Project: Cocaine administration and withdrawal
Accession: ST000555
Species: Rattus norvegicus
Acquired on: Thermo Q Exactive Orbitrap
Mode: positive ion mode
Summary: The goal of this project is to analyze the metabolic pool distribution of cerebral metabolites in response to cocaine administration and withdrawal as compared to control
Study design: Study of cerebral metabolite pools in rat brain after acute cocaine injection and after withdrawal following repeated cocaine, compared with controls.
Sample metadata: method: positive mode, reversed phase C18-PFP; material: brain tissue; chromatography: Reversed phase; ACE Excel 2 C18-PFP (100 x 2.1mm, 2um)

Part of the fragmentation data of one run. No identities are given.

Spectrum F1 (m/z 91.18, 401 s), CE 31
<mz>73.02 61.08 63.13 59.27 62.31 60.26</mz>
<int>100.0 6.7 3.6 2.7 2.7 1.2</int>

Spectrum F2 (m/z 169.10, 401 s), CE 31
<mz>151.07 141.13 123.15 150.25 136.96 107.18 152.15 109.02 149.10 140.25 95.08 124.15 125.12 133.13 126.08 99.20 127.16 122.34</mz>
<int>100.0 32.4 16.9 16.2 16.0 7.3 5.4 4.1 4.0 4.0 2.1 1.9 1.9 1.6 1.4 1.3 1.3 1.0</int>

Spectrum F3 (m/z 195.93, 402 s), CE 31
<mz>163.93 181.63 177.08</mz>
<int>100.0 1.8 1.0</int>

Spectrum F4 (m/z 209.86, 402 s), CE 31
<mz>177.90 163.98 163.01 139.06 167.19 179.98 195.82 181.93 191.10 192.05</mz>
<int>100.0 6.1 4.9 4.3 3.5 2.0 1.7 1.7 1.7 1.7</int>

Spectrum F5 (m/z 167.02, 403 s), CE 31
<mz>134.96 120.12 149.09 121.11 139.09 134.10 123.09 148.10 138.17 107.12 124.13 125.27 105.17 109.17 150.11 153.02 136.10 111.21</mz>
<int>100.0 66.8 59.7 35.0 17.3 11.4 10.6 9.7 9.3 7.8 5.5 5.3 4.7 4.5 4.1 3.9 3.6 3.4</int>

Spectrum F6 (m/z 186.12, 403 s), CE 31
<mz>169.98 169.01 167.06 110.11 168.24 142.87 139.12 157.03 123.08 120.04 151.19 104.05 77.09 95.09 140.09 158.17 111.09 154.00</mz>
<int>100.0 69.5 62.3 41.0 27.6 22.7 14.0 13.9 12.9 12.5 9.0 9.0 7.0 6.8 6.6 5.7 5.4 5.0</int>

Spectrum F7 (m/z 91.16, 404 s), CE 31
<mz>73.14 62.96 72.16 60.99 68.13 59.20 74.28 62.05 79.08 58.03</mz>
<int>100.0 12.2 10.1 5.8 4.3 3.7 3.1 2.0 1.9 1.9</int>

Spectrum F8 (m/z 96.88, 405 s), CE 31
<mz>79.04 69.08 55.24 97.10</mz>
<int>100.0 18.2 3.2 1.8</int>

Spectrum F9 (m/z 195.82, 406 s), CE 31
<mz>163.94 177.07 178.03 181.80 167.08</mz>
<int>100.0 1.9 1.7 1.4 1.1</int>

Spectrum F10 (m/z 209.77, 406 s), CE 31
<mz>177.91 163.00 163.98 139.00 167.06 192.04 191.09 182.08 179.94 195.85 195.16</mz>
<int>100.0 6.5 6.2 3.8 3.8 2.8 2.4 2.2 2.1 1.1 1.1</int>

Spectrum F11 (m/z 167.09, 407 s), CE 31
<mz>120.12 135.04 149.07 121.12 139.16 148.20 150.18 123.08 138.07 125.11 107.18 124.08 134.08 109.11 136.08 105.11 140.10 111.12</mz>
<int>100.0 93.9 87.7 49.8 28.2 14.6 13.8 12.6 11.5 10.9 8.5 8.1 7.4 6.6 6.5 6.1 4.6 4.5</int>

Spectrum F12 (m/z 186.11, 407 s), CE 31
<mz>170.09 169.09 167.08 110.10 168.21 142.81 123.15 120.01 139.09 104.10 157.14 94.99 149.10 158.15 111.09 77.16 151.17 153.01</mz>
<int>100.0 71.6 62.4 40.1 26.9 21.2 16.6 14.3 13.0 12.4 12.2 11.4 6.8 6.5 6.4 6.3 6.0 5.4</int>

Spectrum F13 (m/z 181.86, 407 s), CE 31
<mz>148.98 134.15 133.13 135.11 163.09 164.01 150.03 136.09 154.11 153.04 162.08 151.01 121.15 123.10 140.08 161.09 166.79 165.07</mz>
<int>100.0 94.7 46.7 43.6 11.9 11.0 6.3 5.4 4.2 3.4 3.2 1.9 1.9 1.8 1.7 1.6 1.5 1.3</int>

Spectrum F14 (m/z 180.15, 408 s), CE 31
<mz>134.12 133.10 150.96 163.13 162.05 135.18 152.03 161.09 146.99 148.02 132.10 122.87 137.03 153.21 105.17 149.07 121.15 138.16</mz>
<int>100.0 83.5 70.2 63.7 37.0 24.7 21.4 12.3 9.1 8.3 5.9 4.1 4.0 3.1 3.0 2.8 2.8 2.3</int>

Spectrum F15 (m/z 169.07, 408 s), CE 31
<mz>151.08 141.12 150.36 123.15 137.01 107.09 109.11 152.07 140.31 149.02 125.10 127.17 95.18 124.14 133.15 122.31 126.17 99.17</mz>
<int>100.0 38.5 22.4 16.0 8.2 7.7 5.5 4.4 4.3 2.9 1.9 1.7 1.7 1.5 1.4 1.3 1.3 1.1</int>

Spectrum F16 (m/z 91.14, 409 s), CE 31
<mz>73.15 59.01 62.24 74.13 79.02 75.14 63.28 72.11 91.32 61.22</mz>
<int>100.0 5.1 3.9 2.5 2.2 2.0 1.8 1.4 1.3 1.2</int>

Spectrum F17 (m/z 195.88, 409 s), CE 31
<mz>163.93 177.99 177.08 167.09 181.83 149.06 151.10 179.00</mz>
<int>100.0 4.2 3.2 1.6 1.5 1.3 1.2 1.1</int>

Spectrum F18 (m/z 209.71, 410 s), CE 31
<mz>177.91 163.03 167.12 164.01 139.07 192.17 191.18 195.62 182.11 180.04 179.14 193.08 181.07</mz>
<int>100.0 12.0 7.1 6.9 6.1 4.1 4.0 3.0 2.8 2.5 1.7 1.4 1.2</int>

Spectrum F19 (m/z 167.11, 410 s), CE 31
<mz>120.06 149.04 121.08 134.98 139.11 123.16 148.17 150.05 138.15 125.10 107.22 105.19 140.04 124.22 122.37 109.04 111.16 134.13</mz>
<int>100.0 94.4 64.1 57.1 36.6 20.5 17.1 15.0 14.7 11.7 10.5 6.6 5.8 4.7 4.3 4.2 3.9 3.5</int>

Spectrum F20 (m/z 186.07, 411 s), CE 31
<mz>170.08 167.09 169.07 110.14 168.27 142.88 123.09 139.14 157.09 120.09 104.12 95.06 151.07 140.15 77.12 149.16 153.10 141.15</mz>
<int>100.0 61.5 59.7 35.8 33.2 22.0 16.9 14.6 14.4 14.3 11.4 9.5 7.4 6.4 6.3 6.0 4.6 4.4</int>

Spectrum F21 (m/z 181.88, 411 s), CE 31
<mz>134.14 148.98 133.16 135.13 163.98 163.10 136.15 150.07 154.13 162.08 153.15 165.04 140.27 151.07 139.31 160.96</mz>
<int>100.0 50.9 48.3 44.8 18.7 10.0 6.1 4.8 3.8 3.5 2.8 1.8 1.6 1.5 1.3 1.1</int>

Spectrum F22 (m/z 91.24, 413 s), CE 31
<mz>73.16 63.20 91.06</mz>
<int>100.0 5.3 1.3</int>

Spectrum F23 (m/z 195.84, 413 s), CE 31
<mz>163.94 178.00 177.08 149.07 179.03 167.17 152.07 151.05 181.78 154.10 150.22 180.24 168.14 133.09 153.13 89.07</mz>
<int>100.0 8.4 8.2 2.9 2.7 2.6 2.5 2.4 1.9 1.8 1.7 1.4 1.3 1.3 1.1 1.0</int>

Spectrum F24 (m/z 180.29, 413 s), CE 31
<mz>134.16 163.17 133.11 161.99 135.11 152.08 132.29 151.05 160.96 147.86 153.18 145.16 149.08 138.12 123.19 137.15 121.14 150.22</mz>
<int>100.0 64.9 56.6 41.6 26.0 13.6 6.5 5.9 4.9 3.6 3.2 3.2 2.6 2.3 1.9 1.9 1.5 1.4</int>

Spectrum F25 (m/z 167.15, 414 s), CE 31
<mz>149.04 120.13 121.13 139.07 135.02 123.13 150.10 138.06 148.25 107.17 105.03 125.20 109.16 124.22 95.13 140.13 136.04 81.18</mz>
<int>100.0 95.1 59.1 34.7 26.2 18.2 18.1 14.1 13.4 11.3 8.7 8.3 7.1 6.0 5.1 4.7 4.6 3.9</int>

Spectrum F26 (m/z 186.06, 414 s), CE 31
<mz>170.11 169.09 167.08 110.07 168.21 143.08 120.04 139.17 157.12 123.10 95.09 104.14 77.13 151.12 140.12 111.06 149.18 125.25</mz>
<int>100.0 63.0 59.6 36.7 27.0 17.7 14.4 13.8 13.4 12.3 10.6 9.7 8.2 7.1 5.9 5.0 4.4 3.7</int>

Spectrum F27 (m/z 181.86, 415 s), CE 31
<mz>134.15 133.14 135.12 149.07 164.02 163.26 136.12 154.08 162.02 153.11 165.11 123.24 150.07 121.19 160.98 139.06</mz>
<int>100.0 42.6 36.1 24.6 19.0 14.7 5.4 3.6 3.0 2.7 2.2 2.2 2.1 1.9 1.6 1.3</int>

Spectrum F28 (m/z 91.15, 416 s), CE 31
<mz>73.07 59.28</mz>
<int>100.0 1.7</int>

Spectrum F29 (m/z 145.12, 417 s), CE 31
<mz>127.04 99.09 85.11 101.98 126.03 98.25 103.09 117.08 100.10 86.10 118.07 115.16 128.18 84.14 116.13 101.04 57.14 109.18</mz>
<int>100.0 27.1 25.7 10.7 4.5 4.4 2.9 2.8 1.9 1.8 1.7 1.7 1.6 1.5 1.3 1.2 1.2 1.1</int>

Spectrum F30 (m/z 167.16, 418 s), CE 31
<mz>120.07 149.03 121.16 139.15 150.05 148.16 107.14 135.00 123.08 138.04 125.15 104.98 109.14 140.13 124.05 131.15 130.14 122.16</mz>
<int>100.0 84.1 55.6 30.3 17.0 15.3 13.4 13.3 13.1 12.5 12.0 8.4 7.9 5.5 4.5 4.5 4.4 4.1</int>

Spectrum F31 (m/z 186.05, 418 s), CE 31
<mz>170.01 169.09 167.07 110.19 168.22 123.11 139.10 143.10 120.11 104.15 157.07 95.01 151.14 77.06 140.06 153.02 111.08 142.49</mz>
<int>100.0 67.9 58.7 32.9 30.6 16.3 14.6 13.8 12.0 11.2 11.1 9.7 8.7 6.6 6.1 5.0 5.0 4.7</int>

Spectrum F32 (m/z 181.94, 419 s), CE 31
<mz>134.14 133.11 135.10 163.98 163.21 149.06 136.15 154.14 153.04 161.95 140.18 160.92 165.12 121.16 105.13 123.18 139.12 150.04</mz>
<int>100.0 45.2 44.8 36.9 17.9 7.1 5.0 4.2 3.1 3.0 2.9 2.3 2.2 2.0 1.9 1.6 1.5 1.4</int>

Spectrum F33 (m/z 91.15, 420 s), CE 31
<mz>73.16 59.19 74.04 75.17 90.83 63.27</mz>
<int>100.0 2.7 2.5 1.9 1.3 1.2</int>

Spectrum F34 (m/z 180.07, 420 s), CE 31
<mz>163.15 150.97 161.98 133.08 134.13 152.09 135.16 161.07 147.01 132.21 150.11 123.05 147.98 137.12 145.14 148.95 136.13 105.14</mz>
<int>100.0 88.0 87.4 83.3 82.3 25.8 22.0 21.3 12.5 11.8 6.0 5.5 5.3 4.1 3.7 3.5 3.3 3.3</int>

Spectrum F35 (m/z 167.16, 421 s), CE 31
<mz>149.15 120.11 121.10 139.09 148.35 123.07 150.11 138.14 107.05 125.18 105.13 109.23 124.13 122.19 140.14 135.08 131.13 95.15</mz>
<int>100.0 96.3 77.8 48.0 23.6 22.8 22.5 18.0 16.7 13.0 12.6 8.8 7.6 7.3 6.3 6.3 6.2 6.1</int>

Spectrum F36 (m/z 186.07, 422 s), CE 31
<mz>170.11 169.12 167.12 168.34 110.07 143.09 123.16 120.12 139.10 104.05 95.13 157.17 77.16 140.09 151.18 149.10 138.22 111.10</mz>
<int>100.0 57.9 51.2 29.2 28.1 18.1 15.6 12.7 12.7 11.7 10.7 10.2 8.0 6.3 5.7 4.6 4.0 3.8</int>

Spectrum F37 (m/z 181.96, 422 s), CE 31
<mz>134.16 163.96 133.14 135.13 163.31 136.17 162.08 148.98 153.09 154.17 165.13 161.02 139.14 140.11 105.18 123.14 137.23 150.13</mz>
<int>100.0 54.3 51.4 43.5 19.0 6.9 4.3 3.5 3.1 2.9 2.4 1.9 1.9 1.9 1.9 1.6 1.2 1.1</int>

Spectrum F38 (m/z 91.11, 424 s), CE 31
<mz>73.10 72.24 90.93 74.26 59.21</mz>
<int>100.0 5.4 1.1 1.0 1.0</int>

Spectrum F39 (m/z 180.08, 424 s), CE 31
<mz>163.08 161.98 133.10 134.12 151.00 161.24 135.11 152.10 132.21 147.00 137.16 105.06 123.18 148.03 150.01 138.07 145.02 119.21</mz>
<int>100.0 78.5 72.6 72.4 69.5 27.6 19.8 18.8 10.3 7.2 5.7 5.5 4.8 4.3 4.0 2.9 2.9 2.7</int>

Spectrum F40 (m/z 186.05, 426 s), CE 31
<mz>170.01 169.07 167.09 110.11 168.20 142.97 123.20 120.14 104.11 139.06 157.13 95.04 151.18 77.08 158.08 140.14 153.01 111.22</mz>
<int>100.0 47.3 47.2 26.8 19.4 17.9 11.8 11.2 10.8 10.8 9.1 8.6 6.9 5.8 4.2 3.8 3.7 3.3</int>

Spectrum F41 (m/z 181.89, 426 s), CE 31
<mz>134.17 163.97 133.14 135.12 163.24 136.12 154.10 153.22 162.08 123.21 149.04 140.16 165.16 161.04 121.20 139.39 138.12</mz>
<int>100.0 62.0 45.7 40.4 20.1 7.6 4.2 3.8 3.6 2.7 2.5 2.3 2.2 1.9 1.4 1.3 1.3</int>

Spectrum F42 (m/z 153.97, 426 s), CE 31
<mz>135.97 135.04 109.12 107.09 125.07 121.08 95.12 93.12 126.15 111.12 97.07 108.13 110.19 137.06 81.13 122.11</mz>
<int>100.0 36.7 9.9 8.7 8.2 8.1 6.5 4.3 2.7 2.3 2.1 2.0 1.5 1.5 1.1 1.1</int>

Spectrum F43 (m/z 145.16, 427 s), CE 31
<mz>127.05 85.12 99.11 101.99 98.22 103.20 117.08 86.22 115.13 128.11 57.21 84.22 101.00 118.04 116.07 97.10 71.10</mz>
<int>100.0 26.8 24.1 13.9 4.5 3.7 2.2 2.0 2.0 1.9 1.5 1.4 1.4 1.3 1.3 1.1 1.1</int>

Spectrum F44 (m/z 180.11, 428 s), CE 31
<mz>163.07 134.13 133.07 162.01 150.96 161.23 135.19 152.12 132.20 145.10 123.16 147.09 137.18 147.96 105.03 153.11 144.09 146.17</mz>
<int>100.0 87.5 72.5 70.9 58.8 23.8 21.5 16.6 7.3 5.1 4.3 3.6 3.3 2.9 2.8 2.8 2.3 2.3</int>

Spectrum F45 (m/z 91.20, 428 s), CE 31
<mz>73.08 59.10 75.18</mz>
<int>100.0 2.1 1.2</int>

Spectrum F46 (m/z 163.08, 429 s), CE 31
<mz>107.06 145.99 89.10 145.10 143.98 117.13 119.09 132.03 101.07 134.04 147.13 135.08 136.06 121.10 118.10 116.26 127.17 149.03</mz>
<int>100.0 45.5 27.4 25.0 13.2 12.3 11.3 9.5 7.5 6.4 6.1 6.0 5.3 3.4 2.8 2.1 2.0 1.7</int>

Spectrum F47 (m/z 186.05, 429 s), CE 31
<mz>170.04 169.08 167.10 110.12 168.19 143.05 120.02 139.08 123.18 95.11 157.15 104.14 77.08 151.20 149.22 140.11 158.22 111.17</mz>
<int>100.0 46.1 42.4 23.1 20.4 14.9 12.3 11.1 11.0 9.8 9.4 9.2 6.8 6.5 4.8 3.8 3.8 3.2</int>

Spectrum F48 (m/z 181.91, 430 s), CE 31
<mz>134.15 163.93 133.15 135.12 163.24 136.10 154.01 161.99 165.16 153.08 160.95 140.12 123.26 139.12 149.09 122.48 121.21</mz>
<int>100.0 73.6 50.2 42.6 20.5 6.1 4.2 3.9 2.6 2.4 2.2 1.9 1.6 1.5 1.4 1.1 1.0</int>

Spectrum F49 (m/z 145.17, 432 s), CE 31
<mz>127.04 85.12 99.10 101.97 103.16 98.25 126.17 86.18 117.12 115.13 128.14 71.25 100.21 97.11 101.05 118.09 116.18 57.17</mz>
<int>100.0 28.0 24.3 15.1 5.3 5.0 4.9 2.3 2.2 1.8 1.8 1.6 1.5 1.4 1.3 1.3 1.2 1.2</int>

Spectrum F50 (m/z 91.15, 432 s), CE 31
<mz>73.14 91.12 59.19</mz>
<int>100.0 2.1 1.6</int>

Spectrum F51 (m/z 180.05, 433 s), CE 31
<mz>163.17 162.00 133.09 150.95 134.15 161.19 152.05 135.12 132.15 146.92 105.10 123.09 138.11 165.15 145.07 119.21 121.13 148.00</mz>
<int>100.0 76.4 70.1 64.8 63.2 29.9 19.1 14.5 7.9 6.1 4.4 4.1 4.0 3.8 3.6 3.5 3.4 3.0</int>

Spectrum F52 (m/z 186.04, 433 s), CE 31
<mz>170.03 169.11 167.07 110.05 142.90 168.26 139.13 120.10 123.21 95.04 104.09 157.09 150.95 77.10 149.14 140.14 125.18 111.17</mz>
<int>100.0 52.8 49.0 26.3 21.1 20.0 12.2 11.8 10.8 9.8 9.3 8.7 7.5 6.3 4.8 4.2 3.5 3.2</int>

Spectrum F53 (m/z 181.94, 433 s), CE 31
<mz>134.13 163.97 133.10 135.13 163.29 136.12 154.17 162.02 165.09 123.08 140.15 153.16 160.93 149.06 105.14 121.16</mz>
<int>100.0 69.8 43.5 41.9 21.6 5.7 3.6 2.8 2.4 2.0 1.9 1.9 1.5 1.3 1.3 1.0</int>

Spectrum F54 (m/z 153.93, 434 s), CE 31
<mz>135.96 135.08 121.11 109.13 107.12 95.05 125.13 93.17 111.15 108.11 126.09 137.11 97.13 81.15 71.12 83.16</mz>
<int>100.0 35.5 9.9 9.6 8.7 7.9 6.7 4.8 2.6 2.2 2.0 1.9 1.8 1.3 1.1 1.0</int>

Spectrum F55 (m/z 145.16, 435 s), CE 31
<mz>127.08 85.13 99.09 102.04 126.22 103.19 98.26 86.16 117.10 115.13 109.10 128.14 57.20 118.12 101.05 84.20 71.08 100.15</mz>
<int>100.0 35.4 25.6 13.6 6.3 5.5 4.7 2.5 2.3 2.2 2.1 2.0 1.6 1.5 1.4 1.4 1.3 1.3</int>

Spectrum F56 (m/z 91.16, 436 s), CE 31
<mz>73.08</mz>
<int>100.0</int>

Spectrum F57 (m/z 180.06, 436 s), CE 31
<mz>163.07 162.00 134.14 133.11 150.97 161.23 135.15 152.17 132.21 105.18 121.24 144.85 123.02 153.16 137.09 179.89 147.07 120.08</mz>
<int>100.0 82.7 66.5 63.0 52.6 25.7 18.6 13.4 8.5 4.6 4.2 4.1 4.0 3.5 3.0 2.9 2.0 1.9</int>

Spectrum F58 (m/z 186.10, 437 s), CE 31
<mz>170.03 169.11 167.07 168.31 110.12 143.06 120.02 123.24 104.14 139.17 95.11 157.09 151.16 77.11 149.12 140.11 111.20 158.20</mz>
<int>100.0 58.0 44.5 29.2 27.2 19.5 12.8 12.7 11.7 11.0 9.8 9.7 7.5 6.0 5.5 4.4 4.1 4.0</int>

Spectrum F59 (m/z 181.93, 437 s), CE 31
<mz>134.13 163.94 133.14 135.14 163.19 136.18 154.14 162.14 123.11 139.18 140.19 153.08 165.06 160.94 121.24</mz>
<int>100.0 79.7 50.0 41.7 18.4 6.7 4.5 4.4 2.4 2.1 2.0 1.9 1.8 1.4 1.1</int>

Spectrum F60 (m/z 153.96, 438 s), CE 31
<mz>135.97 135.17 107.14 109.09 121.11 95.12 125.09 93.08 108.08 126.10 137.12 111.15 97.10 122.15 110.21 81.11 71.06 83.10</mz>
<int>100.0 39.9 10.5 10.1 9.3 8.2 8.0 5.7 2.8 2.8 2.1 2.0 2.0 1.5 1.5 1.5 1.1 1.1</int>
